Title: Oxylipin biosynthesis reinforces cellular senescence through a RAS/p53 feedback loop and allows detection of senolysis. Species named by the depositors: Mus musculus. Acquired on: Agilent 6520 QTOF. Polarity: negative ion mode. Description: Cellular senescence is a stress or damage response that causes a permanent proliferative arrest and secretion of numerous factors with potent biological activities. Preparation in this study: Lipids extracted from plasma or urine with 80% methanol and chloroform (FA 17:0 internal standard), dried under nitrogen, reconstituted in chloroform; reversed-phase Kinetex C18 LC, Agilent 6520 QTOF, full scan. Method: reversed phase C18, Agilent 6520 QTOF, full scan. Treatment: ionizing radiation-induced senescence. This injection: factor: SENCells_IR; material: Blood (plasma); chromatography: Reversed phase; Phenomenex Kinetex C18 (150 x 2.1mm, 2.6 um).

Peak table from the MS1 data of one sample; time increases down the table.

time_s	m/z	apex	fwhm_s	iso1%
1450	379.303	7.6e2	11	-
1451	953.144	2.1e3	42	-
1451	759.551	1.7e3	15	-
1451	539.375	1.1e3	14	-
1451	894.559	1.0e3	14	-
1451	1007.116	1.0e3	27	-
1451	895.561	9.7e2	10	-
1451	493.398	8.1e2	13	-
1453	773.534	1.2e3	23	-
1453	179.106	1.0e3	18	-
1454	171.066	1.1e3	10	-
1454	509.403	1.0e3	18	-
1454	915.593	9.7e2	8	-
1454	828.561	9.1e2	8	-
1454	983.021	8.8e2	21	-
1456	479.400	1.0e3	9	-
1456	307.263	8.0e2	10	-
1457	327.233	1.4e3	9	-
1457	740.523	1.1e3	37	-
1458	829.497	8.1e2	15	-
1458	955.585	7.9e2	10	-
1458	415.303	7.8e2	8	-
1458	801.462	7.6e2	12	-
1458	465.362	7.5e2	17	-
1459	257.168	1.4e3	10	-
1459	815.497	1.2e3	6	-
1460	490.322	1.3e3	11	-
1460	719.530	1.0e3	17	-
1461	749.519	1.6e3	12	-
1461	844.535	1.6e3	28	-
1461	843.559	1.5e3	10	-
1461	1036.995	1.4e3	78	-
1461	868.583	1.2e3	19	-
1461	655.428	1.0e3	8	-
1462	211.129	1.3e3	9	-
1462	271.252	8.7e2	19	-
1462	236.103	7.6e2	9	-
1463	143.068	1.4e3	10	-
1463	395.335	1.2e3	12	-
1463	474.294	1.0e3	24	-
